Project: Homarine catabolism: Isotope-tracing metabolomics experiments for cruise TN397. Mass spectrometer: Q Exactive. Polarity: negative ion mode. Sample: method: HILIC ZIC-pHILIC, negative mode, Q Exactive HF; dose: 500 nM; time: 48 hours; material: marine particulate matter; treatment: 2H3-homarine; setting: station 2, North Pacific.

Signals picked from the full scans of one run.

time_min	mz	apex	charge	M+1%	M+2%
4.28	210.0783	8.7e4	-	-	-
4.28	187.0732	8.3e4	-	-	-
4.28	143.0353	8.1e4	-	-	-
4.28	293.1762	7.3e4	-	-	-
4.28	176.0823	6.9e4	-	-	-
4.28	137.0539	6.7e4	-	-	-
4.28	164.0570	6.3e4	-	-	-
4.28	106.0968	6.2e4	-	-	-
4.28	224.0941	5.9e4	-	-	-
4.28	218.1043	5.8e4	-	-	-
4.28	170.0465	5.3e4	-	-	-
4.29	68.0242	6.1e4	-	-	-
4.31	174.0667	8.3e4	-	-	-
4.32	147.0304	6.4e4	-	-	-
4.34	61.0364	1.2e5	-	-	-
4.34	112.0393	8.0e4	-	-	-
4.35	156.0559	1.3e5	-	-	-
4.35	213.0889	9.8e4	-	-	-
4.35	105.9825	8.5e4	-	-	-
4.35	199.1700	7.6e4	-	-	-
4.35	125.0710	6.2e4	-	-	-
4.35	178.0727	5.5e4	-	-	-
4.37	248.7664	1.4e5	-	-	-
4.37	149.0824	8.0e4	-	-	-
4.37	61.9695	7.2e4	-	-	-
4.37	249.1836	6.4e4	-	-	-
4.37	70.9811	6.2e4	-	-	-
4.37	110.0237	6.0e4	-	-	-
4.37	94.9307	5.5e4	-	-	-
4.38	211.9121	8.3e4	-	-	-
4.40	213.0734	7.8e4	-	-	-
4.42	238.1275	6.6e4	-	-	-
4.42	157.0114	6.4e4	-	-	-
4.48	154.0613	5.9e4	-	-	-
4.51	201.0778	1.0e5	-	-	-
4.51	110.0713	5.6e4	-	-	-
4.51	61.0102	5.1e4	-	-	-
4.54	94.0399	1.4e5	-	-	-
4.54	165.0742	1.2e5	-	-	-
4.54	213.0891	9.2e4	-	-	-
4.54	93.0195	7.7e4	-	-	-
4.54	169.0512	6.3e4	-	-	-
4.54	137.0711	6.3e4	-	-	-
4.54	112.0142	5.8e4	-	-	-
4.54	99.0553	5.4e4	-	-	-
4.57	61.0269	1.0e5	-	-	-
4.57	135.9700	9.4e4	-	-	-
4.60	108.0556	4.1e5	-	-	-
4.60	177.0776	3.1e5	-	-	-
4.60	121.0397	2.5e5	-	-	-
4.60	148.0620	1.9e5	-	-	-
4.60	160.0621	1.7e5	-	-	-
4.60	158.0465	1.7e5	-	-	-
4.60	187.0620	1.6e5	-	-	-
4.60	185.0827	1.6e5	-	-	-
4.60	112.0506	1.1e5	-	-	-
4.60	199.0733	1.0e5	-	-	-
4.60	187.0731	9.7e4	-	-	-
4.60	117.0448	9.0e4	-	-	-
4.60	146.0544	7.4e4	-	-	-
4.60	179.0568	7.2e4	-	-	-
4.60	110.0237	7.1e4	-	-	-
4.60	237.0890	6.6e4	-	-	-
4.60	191.0569	6.6e4	-	-	-
4.60	178.0616	6.4e4	-	-	-
4.60	101.0345	5.8e4	-	-	-
4.60	151.0505	5.8e4	-	-	-
4.60	124.0140	5.7e4	-	-	-
4.60	215.1043	5.5e4	-	-	-
4.60	159.0305	5.2e4	-	-	-
4.61	76.9868	3.2e5	-	-	-
4.61	108.0192	3.0e5	-	-	-
4.61	134.0714	2.7e5	-	-	-
4.61	162.0778	2.5e5	-	-	-
4.61	84.0192	2.1e5	-	-	-
4.61	104.0243	1.7e5	-	-	-
4.61	107.0369	1.6e5	-	-	-
4.61	61.0032	1.6e5	-	-	-
4.61	110.0430	1.6e5	-	-	-
4.61	174.0778	1.6e5	-	-	-
4.61	84.0273	1.0e5	-	-	-
4.61	94.0035	9.9e4	-	-	-
4.61	117.0196	9.4e4	-	-	-
4.61	119.0352	8.8e4	-	-	-
4.61	96.0444	8.0e4	-	-	-
4.61	126.0299	7.5e4	-	-	-
4.61	96.0192	7.4e4	-	-	-
4.61	203.1035	5.8e4	-	-	-
4.61	176.0824	5.5e4	-	-	-
4.61	228.0697	5.0e4	-	-	-
4.63	155.0355	8.9e4	-	-	-
4.63	77.9684	5.6e4	-	-	-
4.64	165.0775	1.8e5	-	-	-
4.64	212.2396	5.6e4	-	-	-
4.67	336.3278	9.5e4	-	-	-
4.67	147.0443	5.8e4	-	-	-
4.69	311.1690	6.7e4	-	-	-
4.69	129.0183	5.1e4	-	-	-
4.70	134.0462	5.8e5	-	-	-
4.70	61.0273	1.2e5	-	-	-
4.70	214.0801	1.0e5	-	-	-
4.72	221.1545	6.8e4	-	-	-
4.72	172.1212	5.0e4	-	-	-
4.73	137.0459	1.4e5	-	-	-
4.73	249.1772	8.9e4	-	-	-
4.73	116.9334	6.7e4	-	-	-
4.73	80.0242	6.6e4	-	-	-
4.73	176.0572	6.4e4	-	-	-
4.73	137.0540	6.4e4	-	-	-
4.73	137.0710	5.9e4	-	-	-
4.73	121.0590	5.9e4	-	-	-
4.73	212.2354	5.5e4	-	-	-
4.75	114.0186	1.5e5	-	-	-
4.75	248.7664	1.2e5	-	-	-
4.75	211.9123	1.0e5	-	-	-
4.75	61.9695	8.4e4	-	-	-
4.75	94.9308	8.0e4	-	-	-
4.75	105.9824	7.6e4	-	-	-
4.75	91.0389	7.4e4	-	-	-
4.75	115.0058	5.9e4	-	-	-
4.76	218.1042	8.4e4	-	-	-
4.76	61.0039	7.8e4	-	-	-
4.76	93.0276	7.2e4	-	-	-
4.76	164.0458	6.9e4	-	-	-
4.76	178.0727	6.1e4	-	-	-
4.78	214.0811	1.0e5	-	-	-
4.78	293.1763	7.8e4	-	-	-
4.79	191.0932	7.3e4	-	-	-
4.79	61.0431	7.0e4	-	-	-
4.79	78.9177	6.7e4	-	-	-
4.79	96.0443	5.7e4	-	-	-
4.79	189.0889	5.5e4	-	-	-
4.81	136.0588	2.6e5	-	-	-
4.81	156.0559	1.1e5	-	-	-
4.81	122.0713	1.1e5	-	-	-
4.81	204.0886	1.0e5	-	-	-
4.81	169.0513	9.9e4	-	-	-
4.81	147.0304	8.8e4	-	-	-
4.81	228.0889	8.2e4	-	-	-
4.81	124.0594	7.7e4	-	-	-
4.81	99.0553	7.4e4	-	-	-
4.81	201.0779	7.1e4	-	-	-
4.81	176.0823	7.0e4	-	-	-
4.81	110.0237	6.5e4	-	-	-
4.81	214.1094	6.2e4	-	-	-
4.82	82.9598	8.0e4	-	-	-
4.82	251.1043	7.2e4	-	-	-
4.82	311.1690	5.6e4	-	-	-
4.84	114.9351	1.2e5	-	-	-
4.84	115.0026	5.6e4	-	-	-
4.87	249.1793	5.3e4	-	-	-
4.90	171.1383	9.6e4	-	-	-
4.93	249.9702	2.4e5	-	-	-
4.93	103.0390	1.9e5	-	-	-
4.93	188.0573	1.1e5	-	-	-
4.93	141.0661	5.9e4	-	-	-
4.96	96.0192	7.7e4	-	-	-
4.96	237.0892	5.5e4	-	-	-
4.98	134.0350	6.0e5	-	-	-
4.98	163.0618	5.9e5	-	-	-
4.98	123.0553	5.8e5	-	-	-
4.98	147.0668	5.6e5	-	-	-
4.98	157.0512	4.9e5	-	-	-
4.98	150.0665	4.9e5	-	-	-
4.98	171.0669	4.8e5	-	-	-
4.98	96.0556	4.6e5	-	-	-
4.98	107.0240	4.2e5	-	-	-
4.98	108.0556	4.1e5	-	-	-
4.98	138.0664	3.8e5	-	-	-
4.98	134.0714	3.6e5	-	-	-
4.98	67.0289	3.6e5	-	-	-
4.98	108.0192	3.5e5	-	-	-
4.98	149.0460	3.3e5	-	-	-
4.98	135.0667	3.3e5	-	-	-
4.98	116.0244	3.2e5	-	-	-
4.98	146.0715	3.2e5	-	-	-
4.98	175.0618	3.1e5	-	-	-
4.98	172.0622	3.1e5	-	-	-
4.98	177.0776	3.0e5	-	-	-
4.98	76.9868	2.8e5	-	-	-
4.98	121.0397	2.8e5	-	-	-
4.98	65.9974	2.8e5	-	-	-
4.98	173.0825	2.6e5	-	-	-
4.98	123.0666	2.5e5	-	-	-
4.98	148.0620	2.2e5	-	-	-
4.98	84.0192	2.2e5	-	-	-
4.98	125.0346	2.1e5	-	-	-
4.98	112.0506	2.1e5	-	-	-
4.98	189.0777	2.1e5	-	-	-
4.98	161.0825	2.0e5	-	-	-
4.98	161.0461	2.0e5	-	-	-
4.98	94.0399	1.9e5	-	-	-
4.98	190.0729	1.9e5	-	-	-
4.98	135.0554	1.8e5	-	-	-
4.98	119.0240	1.8e5	-	-	-
4.98	133.0398	1.7e5	-	-	-
4.98	202.0730	1.7e5	-	-	-
4.98	174.0779	1.6e5	-	-	-
4.98	152.0457	1.6e5	-	-	-
4.98	137.0347	1.6e5	-	-	-
4.98	140.0456	1.5e5	-	-	-
4.98	151.0617	1.4e5	-	-	-
4.98	123.0190	1.4e5	-	-	-
4.98	84.0272	1.3e5	-	-	-
4.98	216.0889	1.3e5	-	-	-
4.98	122.0714	1.3e5	-	-	-
4.98	139.0504	1.3e5	-	-	-
4.98	94.0035	1.3e5	-	-	-
4.98	184.0622	1.3e5	-	-	-
4.98	95.0603	1.2e5	-	-	-
4.98	200.0937	1.2e5	-	-	-
4.98	61.9981	1.1e5	-	-	-
4.98	204.0886	1.1e5	-	-	-
4.98	183.0670	1.1e5	-	-	-
4.98	73.0157	9.5e4	-	-	-
4.98	117.0448	8.8e4	-	-	-
4.98	196.0624	8.4e4	-	-	-
4.98	199.0733	8.4e4	-	-	-
4.98	112.0393	8.3e4	-	-	-
4.98	201.0779	7.6e4	-	-	-
4.98	170.0465	7.3e4	-	-	-
4.98	83.0433	6.9e4	-	-	-
4.98	96.0443	6.6e4	-	-	-
4.98	201.0890	6.4e4	-	-	-
4.98	191.0570	6.4e4	-	-	-
4.98	125.0710	5.9e4	-	-	-
4.99	90.0086	5.6e5	-	-	-
4.99	93.0083	3.7e5	-	-	-
4.99	117.0196	1.7e5	-	-	-
4.99	94.0287	1.7e5	-	-	-
4.99	213.0890	1.7e5	-	-	-
4.99	188.0935	1.4e5	-	-	-
4.99	185.0826	1.4e5	-	-	-
4.99	119.0353	1.1e5	-	-	-
4.99	174.0666	1.0e5	-	-	-
4.99	187.0732	9.4e4	-	-	-
4.99	143.0354	8.8e4	-	-	-
4.99	150.0300	8.5e4	-	-	-
4.99	200.0573	8.2e4	-	-	-
4.99	178.0728	8.1e4	-	-	-
4.99	176.0936	7.2e4	-	-	-
4.99	243.0998	7.0e4	-	-	-
4.99	99.0552	5.8e4	-	-	-
5.01	249.1777	6.3e4	-	-	-
5.02	207.0659	8.1e4	-	-	-
5.04	117.0546	7.0e4	-	-	-
5.04	329.0854	6.6e4	-	-	-
5.05	61.0359	1.4e5	-	-	-
5.05	114.9352	1.2e5	-	-	-
5.05	105.9823	7.3e4	-	-	-
5.05	226.9470	5.2e4	-	-	-
5.07	101.0233	1.1e5	-	-	-
5.07	68.0242	9.1e4	-	-	-
5.07	93.0276	6.9e4	-	-	-
5.08	266.0896	2.1e5	-	-	-
5.08	135.0433	9.4e4	-	-	-
5.08	121.0590	6.9e4	-	-	-
5.08	124.0592	6.5e4	-	-	-
5.08	227.1049	5.9e4	-	-	-
5.08	112.0141	5.1e4	-	-	-
5.10	136.9475	6.1e4	-	-	-
5.11	135.0496	2.3e5	-	-	-
5.11	80.9157	7.9e4	-	-	-
5.11	176.0824	6.3e4	-	-	-
5.13	79.9562	1.2e5	-	-	-
5.14	218.1046	5.2e4	-	-	-
5.16	76.9868	4.6e5	-	-	-
5.16	101.0345	7.3e4	-	-	-
5.17	214.0809	9.0e4	-	-	-
5.17	239.1130	5.8e4	-	-	-
5.17	199.0621	5.7e4	-	-	-
5.19	180.0774	5.3e4	-	-	-
5.20	213.0894	9.8e4	-	-	-
5.20	78.9847	7.7e4	-	-	-
5.22	98.0348	1.4e5	-	-	-
5.22	100.9845	7.7e4	-	-	-
5.22	176.0571	6.5e4	-	-	-
5.23	66.0085	5.0e5	-	-	-
5.23	80.0242	8.6e4	-	-	-
5.23	61.0040	7.4e4	-	-	-
5.23	146.0462	5.6e4	-	-	-
5.25	61.0368	8.2e4	-	-	-
5.26	78.9177	5.0e4	-	-	-
5.31	74.9896	6.5e4	-	-	-
5.31	197.0422	6.2e4	-	-	-
5.31	116.9334	5.5e4	-	-	-
5.32	90.0266	2.0e5	-	-	-
5.32	170.9962	9.6e4	-	-	-
5.32	311.1691	6.0e4	-	-	-
5.32	77.9684	5.8e4	-	-	-
5.32	154.9465	5.4e4	-	-	-
5.34	178.0616	8.6e4	-	-	-
5.34	136.9475	5.5e4	-	-	-
5.35	61.0006	5.5e5	-	-	-
5.35	61.1154	2.6e5	-	-	-
5.35	142.0401	1.3e5	-	-	-
5.35	203.0933	9.1e4	-	-	-
5.35	134.0588	8.7e4	-	-	-
5.35	96.0444	7.6e4	-	-	-
5.35	228.0887	7.2e4	-	-	-
5.35	211.0735	6.8e4	-	-	-
5.37	124.0593	6.5e4	-	-	-
5.39	215.1046	6.2e4	-	-	-
5.39	152.0821	5.7e4	-	-	-
5.42	188.0573	9.0e4	-	-	-
5.42	109.9409	8.7e4	-	-	-
5.43	107.0240	5.0e5	-	-	-
5.43	186.0779	4.4e5	-	-	-
5.43	162.0665	3.5e5	-	-	-
5.43	146.0715	3.4e5	-	-	-
5.43	173.0826	3.2e5	-	-	-
5.43	172.0622	3.2e5	-	-	-
5.43	189.0777	2.6e5	-	-	-
5.43	198.0781	2.6e5	-	-	-
5.43	146.0351	2.2e5	-	-	-
5.43	160.0620	2.1e5	-	-	-
5.43	133.0397	2.0e5	-	-	-
5.43	202.0730	1.8e5	-	-	-
5.43	110.0430	1.5e5	-	-	-
5.43	225.0890	1.5e5	-	-	-
5.43	127.0503	1.3e5	-	-	-
5.43	164.0822	1.2e5	-	-	-
5.43	117.0196	1.2e5	-	-	-
5.43	158.0715	1.1e5	-	-	-
5.43	149.0824	1.1e5	-	-	-
5.43	201.0889	1.0e5	-	-	-
5.43	193.0726	9.8e4	-	-	-
5.43	166.0615	9.6e4	-	-	-
5.43	137.0711	8.8e4	-	-	-
5.43	126.0299	8.7e4	-	-	-
5.43	119.0344	8.7e4	-	-	-
5.43	179.0568	8.6e4	-	-	-
5.43	68.0242	7.7e4	-	-	-
5.43	237.0890	7.2e4	-	-	-
5.43	110.0713	6.9e4	-	-	-
5.43	227.1049	6.9e4	-	-	-
5.43	191.0569	6.9e4	-	-	-
5.43	123.0302	5.8e4	-	-	-
5.43	178.0727	5.7e4	-	-	-
5.43	124.0144	5.2e4	-	-	-
5.46	114.9352	1.0e5	-	-	-
5.48	119.0604	1.6e5	-	-	-
5.48	131.0604	6.5e4	-	-	-
5.49	150.0300	6.8e4	-	-	-
5.49	227.2015	5.1e4	-	-	-
5.51	147.0555	5.3e4	-	-	-
5.52	159.0302	5.5e4	-	-	-
5.54	229.0842	6.1e4	-	-	-
5.55	147.0303	7.7e4	-	-	-
5.55	116.9334	6.3e4	-	-	-
5.55	180.0773	6.1e4	-	-	-
5.55	200.0573	5.7e4	-	-	-
5.55	230.1145	5.2e4	-	-	-
5.61	140.9854	7.9e4	-	-	-
5.63	101.0345	6.4e4	-	-	-
5.64	176.0935	5.7e4	-	-	-
5.64	103.0291	5.3e4	-	-	-
5.67	95.9790	5.2e5	-	-	-
5.67	84.0443	9.4e4	-	-	-
5.67	125.0710	7.8e4	-	-	-
5.67	93.0196	5.2e4	-	-	-
5.67	116.0342	5.0e4	-	-	-
5.69	82.0287	5.9e5	-	-	-
5.69	111.0553	5.8e5	-	-	-
5.69	76.9868	4.2e5	-	-	-
5.69	134.0714	2.8e5	-	-	-
5.69	104.0243	1.9e5	-	-	-
5.69	174.0778	1.7e5	-	-	-
5.69	200.0937	1.4e5	-	-	-
5.69	79.0290	1.3e5	-	-	-
5.69	213.0889	1.3e5	-	-	-
5.69	76.0028	1.1e5	-	-	-
5.69	109.0508	1.0e5	-	-	-
5.69	196.0625	9.6e4	-	-	-
5.69	248.7669	6.6e4	-	-	-
5.69	179.0569	6.6e4	-	-	-
5.73	61.0174	3.5e5	-	-	-
5.73	172.9573	2.1e5	-	-	-
5.73	336.3278	7.7e4	-	-	-
5.75	96.9763	4.0e5	-	-	-
5.75	221.1545	5.3e4	-	-	-
5.77	159.0767	2.2e5	-	-	-
5.78	239.1061	8.3e4	-	-	-
5.78	61.0368	8.1e4	-	-	-
5.78	154.9465	6.4e4	-	-	-
5.78	230.1144	5.5e4	-	-	-
5.78	94.0035	5.3e4	-	-	-
5.80	81.0446	5.2e5	-	-	-
5.80	152.0015	3.0e5	-	-	-
5.86	214.0799	8.8e4	-	-	-
5.89	146.0544	8.8e4	-	-	-
5.89	176.0823	7.4e4	-	-	-
5.89	137.0710	5.5e4	-	-	-
5.90	160.0508	1.4e5	-	-	-
5.90	169.0513	6.8e4	-	-	-
5.90	136.9475	6.3e4	-	-	-
5.92	115.0754	2.9e5	-	-	-
5.92	228.0887	6.6e4	-	-	-
5.92	143.0354	6.4e4	-	-	-
5.92	134.0544	5.5e4	-	-	-
